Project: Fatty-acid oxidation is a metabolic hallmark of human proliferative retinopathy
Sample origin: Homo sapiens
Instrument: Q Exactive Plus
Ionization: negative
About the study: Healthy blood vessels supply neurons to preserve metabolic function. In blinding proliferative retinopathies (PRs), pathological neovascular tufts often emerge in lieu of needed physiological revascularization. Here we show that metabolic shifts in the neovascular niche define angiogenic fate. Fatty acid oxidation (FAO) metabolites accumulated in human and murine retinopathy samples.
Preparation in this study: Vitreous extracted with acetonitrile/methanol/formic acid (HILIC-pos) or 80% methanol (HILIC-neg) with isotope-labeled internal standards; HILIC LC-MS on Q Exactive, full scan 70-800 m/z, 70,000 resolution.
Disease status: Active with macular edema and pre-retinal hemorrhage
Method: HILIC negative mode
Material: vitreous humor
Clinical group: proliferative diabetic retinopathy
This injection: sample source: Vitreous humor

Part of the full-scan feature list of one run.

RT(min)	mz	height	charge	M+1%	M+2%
0.34	105.989	5.5e6	-	-	-
0.34	86.000	2.7e6	-	-	-
0.34	146.966	4.3e6	-	-	-
0.36	108.996	9.2e6	1	2	3
0.36	76.970	2.7e6	-	-	-
0.37	212.075	1.3e8	1	10	4
0.37	123.012	2.6e6	1	3	1
0.37	90.986	2.3e6	1	1	-
0.41	76.970	2.5e6	-	-	-
0.41	156.013	1.8e6	-	-	-
0.43	90.986	2.0e6	-	-	-
0.46	90.986	1.9e6	-	-	-
0.48	76.970	2.4e6	-	-	-
0.50	90.986	2.0e6	-	-	-
0.57	76.970	2.4e6	-	-	-
0.59	76.970	2.2e6	-	-	-
0.61	90.986	1.8e6	-	-	-
0.62	76.970	2.3e6	-	-	-
0.64	76.970	2.4e6	-	-	-
0.64	90.986	1.9e6	-	-	-
0.67	186.974	1.2e7	-	-	-
0.67	154.947	3.5e6	-	-	-
0.67	200.989	3.5e6	-	-	-
0.67	94.981	3.4e6	-	-	-
0.67	285.047	1.8e6	-	-	-
0.67	76.970	2.5e6	-	-	-
0.68	90.986	1.8e6	-	-	-
0.73	90.986	1.9e6	-	-	-
0.76	94.981	3.3e6	-	-	-
0.79	90.986	1.9e6	-	-	-
0.85	90.986	1.9e6	-	-	-
0.87	76.970	2.4e6	-	-	-
0.90	90.986	1.8e6	-	-	-
0.91	168.963	2.2e6	-	-	-
0.96	94.981	3.4e6	-	-	-
0.96	76.970	2.4e6	-	-	-
1.01	90.986	1.7e6	-	-	-
1.02	207.070	1.7e7	1	6	-
1.04	94.981	2.9e6	-	-	-
1.04	176.043	2.3e6	1	17	6
1.05	451.329	3.8e6	1	25	-
1.05	510.312	2.9e6	1	27	-
1.05	175.043	4.5e7	1	7	3
1.05	193.054	6.2e6	-	-	-
1.07	141.017	1.4e7	-	-	-
1.09	225.161	2.2e7	-	-	-
1.10	285.182	6.0e6	1	16	2
1.10	226.164	2.7e6	-	-	-
1.10	89.024	1.7e6	-	-	-
1.10	247.170	2.5e6	1	18	-
1.10	339.233	1.8e6	1	25	-
1.11	89.025	1.8e6	-	-	-
1.15	94.981	2.6e6	-	-	-
1.15	89.025	1.7e6	-	-	-
1.17	172.958	9.5e6	-	-	-
1.18	76.970	2.0e6	-	-	-
1.23	89.024	1.7e6	-	-	-
1.24	94.981	3.3e6	-	-	-
1.25	90.986	1.8e6	-	-	-
1.27	94.981	3.8e6	-	-	-
1.27	175.043	3.2e7	-	-	-
1.27	76.970	2.8e6	-	-	-
1.27	89.024	1.9e6	-	-	-
1.29	108.996	9.9e6	-	-	-
1.29	129.061	1.5e7	1	6	1
1.29	76.970	2.8e6	-	-	-
1.32	76.970	3.0e6	-	-	-
1.35	108.996	1.1e7	-	-	-
1.35	94.981	4.0e6	-	-	-
1.35	123.012	2.5e6	-	-	-
1.35	89.024	2.2e6	-	-	-
1.36	90.986	2.3e6	-	-	-
1.39	89.024	2.1e6	1	5	-
1.39	112.052	1.1e7	-	-	-
1.40	90.986	1.9e6	-	-	-
1.41	89.024	2.2e6	-	-	-
1.42	163.061	1.4e7	-	-	-
1.47	76.970	1.8e6	-	-	-
1.49	94.981	2.4e6	-	-	-
1.51	112.052	1.7e6	-	-	-
1.51	163.061	1.9e7	-	-	-
1.51	223.082	7.8e6	1	9	-
1.53	223.028	4.3e6	-	-	-
1.53	76.970	1.7e6	-	-	-
1.53	327.130	1.9e6	1	16	-
1.55	123.012	1.9e6	-	-	-
1.57	76.970	1.8e6	-	-	-
1.60	94.981	2.3e6	-	-	-
1.62	89.024	3.7e6	-	-	-
1.62	151.061	3.8e6	1	6	-
1.63	76.970	1.7e6	-	-	-
1.66	94.981	2.2e6	-	-	-
1.67	71.014	2.0e6	-	-	-
1.67	111.020	1.7e6	-	-	-
1.68	243.062	3.5e6	-	-	-
1.68	89.024	6.2e6	-	-	-
1.71	181.072	7.2e6	-	-	-
1.71	101.024	3.2e6	-	-	-
1.72	89.024	1.1e7	-	-	-
1.73	113.024	7.0e6	-	-	-
